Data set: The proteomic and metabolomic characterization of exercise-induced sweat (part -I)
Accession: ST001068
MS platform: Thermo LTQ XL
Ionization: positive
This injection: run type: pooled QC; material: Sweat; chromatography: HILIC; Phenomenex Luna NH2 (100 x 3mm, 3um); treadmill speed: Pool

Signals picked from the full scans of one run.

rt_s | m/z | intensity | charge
163 | 124.086 | 1.6e5 | -
166 | 186.881 | 1.5e5 | -
166 | 427.160 | 2.4e5 | -
167 | 118.086 | 8.3e5 | -
169 | 427.161 | 2.2e5 | -
170 | 133.105 | 5.3e5 | -
170 | 129.104 | 5.3e5 | -
171 | 130.050 | 1.6e5 | -
171 | 120.080 | 3.0e5 | -
171 | 176.113 | 1.0e7 | -
171 | 132.102 | 7.8e6 | -
171 | 166.086 | 3.6e6 | -
171 | 175.110 | 8.4e5 | -
171 | 139.119 | 1.3e7 | -
171 | 138.116 | 5.9e5 | -
172 | 105.042 | 4.6e5 | -
172 | 167.089 | 3.3e5 | -
177 | 186.866 | 1.5e5 | -
178 | 186.876 | 1.5e5 | -
179 | 92.110 | 9.9e5 | -
179 | 64.016 | 2.4e6 | -
180 | 86.096 | 7.8e5 | -
181 | 427.159 | 3.2e5 | -
183 | 74.060 | 1.8e5 | -
183 | 409.150 | 2.1e5 | -
184 | 62.060 | 7.5e5 | -
184 | 186.884 | 1.5e5 | -
187 | 409.149 | 1.7e5 | -
188 | 186.873 | 1.5e5 | -
188 | 217.104 | 1.6e5 | -
190 | 116.070 | 2.4e5 | -
192 | 409.149 | 1.5e5 | -
193 | 139.049 | 1.6e5 | -
196 | 122.081 | 1.7e5 | -
196 | 74.060 | 1.5e5 | -
196 | 217.104 | 2.2e5 | -
197 | 409.146 | 1.5e5 | -
197 | 186.886 | 1.5e5 | -
198 | 139.050 | 2.0e5 | -
201 | 155.069 | 2.9e5 | -
202 | 409.149 | 2.0e5 | -
202 | 122.081 | 1.7e5 | -
203 | 138.048 | 3.5e5 | -
203 | 150.058 | 4.8e5 | -
203 | 109.063 | 1.7e5 | -
203 | 156.072 | 6.1e6 | -
203 | 158.068 | 3.7e5 | -
204 | 427.158 | 1.6e5 | -
205 | 84.911 | 1.5e5 | -
206 | 125.938 | 2.0e5 | -
206 | 204.122 | 2.1e5 | -
206 | 186.871 | 1.6e5 | -
210 | 409.144 | 1.5e5 | -
211 | 74.060 | 1.6e5 | -
214 | 186.881 | 1.6e5 | -
214 | 195.122 | 2.1e5 | -
215 | 205.097 | 2.5e6 | 1
215 | 427.160 | 2.5e5 | -
216 | 188.070 | 4.8e5 | -
216 | 409.152 | 1.9e5 | -
217 | 123.096 | 1.5e5 | -
217 | 72.081 | 6.0e5 | -
217 | 119.089 | 4.3e5 | -
218 | 186.877 | 1.7e5 | -
218 | 118.086 | 6.4e6 | -
218 | 124.100 | 5.9e6 | -
218 | 77.091 | 4.7e5 | -
220 | 122.084 | 1.1e7 | -
220 | 116.070 | 9.3e6 | 1
220 | 121.081 | 3.9e5 | -
221 | 70.065 | 2.8e5 | -
221 | 75.075 | 2.3e5 | -
222 | 195.123 | 1.7e5 | -
227 | 79.982 | 1.6e5 | -
227 | 86.096 | 1.5e5 | -
229 | 79.997 | 1.8e5 | -
229 | 74.060 | 1.6e5 | -
231 | 208.884 | 2.2e5 | -
232 | 79.989 | 3.6e7 | -
232 | 81.988 | 3.0e6 | -
233 | 80.993 | 8.5e5 | -
233 | 292.845 | 2.2e5 | -
234 | 122.924 | 1.4e6 | -
234 | 186.875 | 1.6e5 | -
235 | 206.885 | 9.5e5 | -
236 | 290.847 | 8.0e5 | -
236 | 79.982 | 1.7e5 | -
238 | 124.922 | 2.7e5 | -
238 | 80.986 | 1.6e5 | -
238 | 195.123 | 1.5e5 | -
239 | 74.060 | 1.6e5 | -
241 | 186.876 | 1.8e5 | -
244 | 186.868 | 1.5e5 | -
249 | 233.078 | 2.0e5 | -
250 | 182.081 | 1.1e6 | -
252 | 192.108 | 1.7e6 | -
253 | 72.081 | 1.5e5 | -
260 | 74.060 | 1.8e5 | -
267 | 186.874 | 1.5e5 | -
268 | 233.078 | 2.3e5 | -
273 | 118.086 | 1.4e6 | -
273 | 235.165 | 1.9e5 | -
273 | 174.938 | 1.5e5 | -
274 | 242.925 | 3.0e5 | -
276 | 64.007 | 2.1e5 | -
276 | 64.011 | 9.9e5 | -
276 | 64.008 | 2.6e5 | -
276 | 227.955 | 4.6e5 | -
277 | 64.004 | 2.2e5 | -
278 | 199.990 | 1.9e5 | -
278 | 498.900 | 5.9e5 | -
278 | 158.964 | 1.1e7 | -
279 | 62.060 | 2.0e5 | -
279 | 64.016 | 9.2e7 | 1
279 | 105.042 | 1.9e7 | 1
279 | 226.951 | 1.3e7 | -
279 | 294.939 | 3.5e6 | -
279 | 362.926 | 3.1e6 | 1
279 | 430.913 | 1.3e6 | -
279 | 228.956 | 2.0e5 | -
280 | 65.013 | 3.5e5 | -
280 | 90.091 | 1.9e5 | -
280 | 159.967 | 2.8e5 | -
280 | 295.942 | 1.8e5 | -
281 | 106.039 | 1.6e5 | -
282 | 363.931 | 2.3e5 | -
282 | 64.024 | 2.1e5 | -
283 | 136.982 | 2.8e5 | -
283 | 64.008 | 2.4e5 | -
283 | 90.976 | 6.9e6 | -
283 | 132.003 | 2.1e6 | -
283 | 64.010 | 4.2e5 | -
284 | 64.010 | 3.4e5 | -
285 | 228.955 | 2.0e5 | -
285 | 64.020 | 7.2e5 | -
285 | 64.011 | 5.0e5 | -
285 | 62.060 | 1.5e5 | -
285 | 115.086 | 2.9e5 | -
286 | 64.007 | 2.4e5 | -
287 | 186.873 | 1.8e5 | -
287 | 64.024 | 1.8e5 | -
288 | 64.025 | 1.7e5 | -
289 | 64.020 | 5.2e5 | -
289 | 64.009 | 2.7e5 | -
292 | 242.925 | 2.0e5 | -
298 | 81.988 | 2.3e5 | -
298 | 139.119 | 2.2e5 | -
299 | 186.872 | 1.5e5 | -
299 | 186.877 | 1.6e5 | -
303 | 186.865 | 1.7e5 | -
304 | 90.091 | 1.7e5 | -
310 | 186.877 | 1.5e5 | -
310 | 186.867 | 1.6e5 | -
315 | 186.873 | 1.7e5 | -
315 | 125.076 | 1.5e5 | -
316 | 120.065 | 3.3e5 | -
319 | 186.861 | 1.5e5 | -
322 | 162.112 | 3.3e5 | -
325 | 409.147 | 1.6e5 | -
325 | 409.152 | 2.2e5 | -
326 | 94.062 | 1.1e6 | -
326 | 427.159 | 2.4e5 | -
327 | 90.055 | 4.8e6 | 1
330 | 186.889 | 1.7e5 | -
330 | 186.873 | 1.7e5 | -
335 | 86.096 | 1.5e5 | -
338 | 115.086 | 1.6e5 | -
339 | 87.091 | 2.0e5 | -
339 | 226.952 | 1.6e5 | -
343 | 186.878 | 1.5e5 | -
344 | 150.013 | 2.6e5 | -
345 | 132.076 | 3.3e5 | -
346 | 106.049 | 1.6e6 | -
346 | 133.060 | 6.6e5 | -
348 | 147.076 | 5.1e5 | -
348 | 72.081 | 1.8e5 | -
351 | 247.140 | 2.3e5 | -
351 | 87.091 | 2.6e5 | -
354 | 86.096 | 1.5e5 | -
355 | 81.988 | 2.5e5 | -
355 | 186.880 | 1.5e5 | -
355 | 76.039 | 1.2e6 | -
356 | 79.043 | 1.9e5 | -
360 | 84.080 | 1.5e5 | -
361 | 217.105 | 1.5e5 | -
363 | 267.108 | 3.0e5 | -
366 | 186.873 | 1.7e5 | -
369 | 75.100 | 1.9e5 | -
369 | 139.119 | 1.6e5 | -
371 | 217.105 | 1.8e5 | -
372 | 186.867 | 1.5e5 | -
372 | 186.887 | 1.9e5 | -
376 | 75.100 | 1.6e5 | -
378 | 176.103 | 1.2e7 | 1
378 | 159.076 | 2.0e6 | 1
379 | 198.084 | 4.4e5 | -
381 | 139.119 | 1.6e5 | -
382 | 76.039 | 1.7e5 | -
383 | 75.100 | 1.9e5 | -
385 | 186.869 | 1.8e5 | -
386 | 168.077 | 2.2e5 | -
387 | 148.060 | 3.2e6 | -
387 | 154.074 | 2.9e6 | -
387 | 153.071 | 1.6e5 | -
387 | 136.063 | 1.6e5 | -
387 | 130.049 | 1.8e5 | -
387 | 186.855 | 1.6e5 | -
388 | 72.080 | 2.0e5 | -
388 | 217.104 | 1.5e5 | -
389 | 139.119 | 1.6e5 | -
389 | 83.060 | 2.1e5 | -
391 | 156.076 | 5.5e6 | 1
391 | 139.119 | 1.4e5 | -
391 | 165.088 | 2.1e6 | -
392 | 186.874 | 2.0e5 | -
396 | 139.055 | 3.4e5 | -
396 | 134.044 | 4.7e5 | -
400 | 139.119 | 1.5e5 | -
400 | 186.876 | 2.0e5 | -
400 | 124.086 | 1.5e5 | -
403 | 186.884 | 1.6e5 | -
404 | 186.872 | 1.9e5 | -
405 | 86.096 | 2.2e5 | -
406 | 139.119 | 2.0e5 | -
406 | 72.080 | 1.6e5 | -
407 | 90.091 | 3.4e5 | -
409 | 205.081 | 1.6e5 | -
412 | 217.104 | 1.5e5 | -
415 | 72.081 | 1.8e5 | -
418 | 86.096 | 2.1e5 | -
419 | 186.879 | 1.9e5 | -
420 | 186.870 | 2.0e5 | -
421 | 139.119 | 1.9e5 | -
422 | 186.874 | 2.1e5 | -
424 | 86.096 | 1.9e5 | -
425 | 186.882 | 1.7e5 | -
425 | 212.148 | 1.5e5 | -
425 | 139.119 | 1.5e5 | -
427 | 139.119 | 1.7e5 | -
428 | 212.150 | 1.6e5 | -
428 | 186.871 | 1.6e5 | -
430 | 212.150 | 1.8e5 | -
431 | 124.086 | 1.5e5 | -
432 | 186.875 | 1.7e5 | -
433 | 184.122 | 2.3e5 | -
433 | 185.127 | 5.4e6 | -
433 | 175.119 | 5.3e6 | 1
433 | 249.045 | 8.0e5 | -
433 | 359.237 | 2.3e5 | -
433 | 186.892 | 1.9e5 | -
435 | 75.100 | 1.9e5 | -
435 | 86.096 | 2.4e5 | -
435 | 217.104 | 1.9e5 | -
435 | 139.119 | 1.6e5 | -
440 | 124.087 | 1.7e5 | -
441 | 185.127 | 6.8e5 | -
441 | 154.124 | 1.5e5 | -
442 | 155.127 | 4.5e6 | -
442 | 147.113 | 2.5e6 | -
442 | 137.103 | 3.7e5 | -
442 | 130.086 | 2.5e5 | -
443 | 90.055 | 2.4e5 | -
444 | 217.104 | 1.5e5 | -
445 | 116.070 | 8.0e5 | -
445 | 79.989 | 7.6e5 | -
445 | 133.097 | 5.4e6 | 1
446 | 115.086 | 9.1e5 | -
447 | 70.065 | 1.7e5 | -
450 | 139.118 | 1.5e5 | -
451 | 212.148 | 1.5e5 | -
453 | 186.861 | 2.3e5 | -
453 | 240.181 | 1.6e5 | -
454 | 139.119 | 1.7e5 | -
455 | 186.875 | 1.8e5 | -
455 | 86.096 | 2.3e5 | -
457 | 73.076 | 1.5e5 | -
457 | 75.100 | 1.9e5 | -
458 | 186.866 | 1.8e5 | -
458 | 72.080 | 1.8e5 | -
459 | 124.086 | 1.5e5 | -
460 | 90.055 | 2.6e5 | -
461 | 87.091 | 2.0e5 | -
462 | 139.119 | 1.5e5 | -
463 | 75.100 | 1.9e5 | -
463 | 186.874 | 2.2e5 | -
463 | 72.081 | 2.0e5 | -
464 | 217.105 | 1.6e5 | -
465 | 212.149 | 2.1e5 | -
465 | 217.104 | 1.5e5 | -
469 | 72.080 | 1.7e5 | -
470 | 87.091 | 2.1e5 | -
474 | 217.104 | 1.8e5 | -
474 | 212.150 | 1.5e5 | -
474 | 186.882 | 1.6e5 | -
483 | 124.087 | 1.6e5 | -
484 | 86.096 | 2.4e5 | -
484 | 75.100 | 2.0e5 | -
485 | 73.076 | 1.5e5 | -
486 | 115.086 | 1.7e5 | -
487 | 86.096 | 2.0e5 | -
488 | 72.080 | 2.0e5 | -
488 | 186.876 | 1.8e5 | -
489 | 153.033 | 2.9e5 | -
489 | 212.148 | 1.5e5 | -
490 | 110.008 | 2.2e5 | -
491 | 152.036 | 2.3e5 | -
493 | 151.035 | 1.8e6 | -
494 | 87.091 | 2.0e5 | -
496 | 73.076 | 1.5e5 | -
496 | 186.882 | 2.1e5 | -
497 | 212.148 | 1.6e5 | -
498 | 186.864 | 2.1e5 | -
500 | 186.888 | 1.8e5 | -
500 | 124.087 | 1.6e5 | -
500 | 186.874 | 2.3e5 | -
502 | 75.100 | 1.9e5 | -
502 | 186.892 | 1.9e5 | -
505 | 87.091 | 2.0e5 | -
509 | 240.182 | 1.6e5 | -
513 | 73.076 | 1.5e5 | -
515 | 87.091 | 2.2e5 | -
521 | 87.091 | 2.1e5 | -
523 | 186.874 | 2.1e5 | -
524 | 151.035 | 1.6e5 | -
525 | 72.081 | 2.3e5 | -
528 | 73.076 | 1.9e5 | -
530 | 124.086 | 1.7e5 | -
530 | 75.100 | 1.7e5 | -
532 | 72.080 | 1.7e5 | -
532 | 186.874 | 1.8e5 | -
532 | 139.118 | 1.5e5 | -
532 | 132.102 | 1.5e6 | -
533 | 116.070 | 4.1e5 | -
534 | 212.149 | 2.0e5 | -
535 | 186.872 | 2.1e5 | -
536 | 75.100 | 1.6e5 | -
536 | 72.081 | 1.5e5 | -
537 | 212.149 | 1.5e5 | -
539 | 124.087 | 1.4e5 | -
539 | 186.869 | 2.4e5 | -
539 | 186.903 | 1.7e5 | -
541 | 87.091 | 1.7e5 | -
541 | 75.099 | 1.8e5 | -
542 | 124.086 | 1.5e5 | -
544 | 186.881 | 2.1e5 | -
546 | 72.080 | 1.9e5 | -
548 | 86.096 | 2.3e5 | -
550 | 212.149 | 2.1e5 | -
550 | 186.863 | 2.0e5 | -
551 | 87.091 | 1.9e5 | -
552 | 72.081 | 1.6e5 | -
552 | 212.148 | 1.5e5 | -
553 | 186.882 | 1.6e5 | -
553 | 86.096 | 2.1e5 | -
553 | 87.091 | 1.7e5 | -
554 | 186.869 | 1.9e5 | -
554 | 75.100 | 1.9e5 | -
557 | 186.865 | 2.0e5 | -
560 | 72.081 | 1.5e5 | -
562 | 75.100 | 2.0e5 | -
565 | 90.091 | 2.4e5 | -
569 | 73.075 | 1.6e5 | -
571 | 86.096 | 2.3e5 | -
572 | 186.883 | 1.9e5 | -
573 | 72.080 | 1.9e5 | -
573 | 186.877 | 1.9e5 | -
574 | 240.181 | 1.6e5 | -
575 | 75.100 | 1.8e5 | -
575 | 86.096 | 2.1e5 | -
576 | 73.076 | 1.5e5 | -
576 | 186.863 | 1.8e5 | -
580 | 75.099 | 1.5e5 | -
581 | 86.096 | 2.2e5 | -
581 | 186.883 | 2.0e5 | -
581 | 87.091 | 1.9e5 | -
582 | 73.076 | 1.9e5 | -
584 | 186.871 | 2.6e5 | -
584 | 212.149 | 1.6e5 | -
585 | 72.081 | 1.6e5 | -
588 | 186.879 | 1.9e5 | -
589 | 87.091 | 1.7e5 | -
590 | 74.096 | 3.8e6 | -
590 | 90.091 | 2.4e5 | -
590 | 72.080 | 1.8e5 | -
591 | 116.070 | 3.8e5 | -
594 | 240.181 | 1.6e5 | -
594 | 87.092 | 1.9e5 | -
597 | 86.096 | 2.6e5 | -
598 | 72.081 | 1.8e5 | -
598 | 75.100 | 3.0e5 | -
599 | 186.882 | 2.0e5 | -
601 | 186.866 | 2.1e5 | -
603 | 186.870 | 2.1e5 | -
604 | 90.091 | 2.5e5 | -
606 | 72.080 | 1.9e5 | -
607 | 75.100 | 1.9e5 | -
608 | 186.855 | 1.8e5 | -
608 | 186.895 | 1.7e5 | -
609 | 87.091 | 2.0e5 | -
612 | 173.079 | 1.5e5 | -
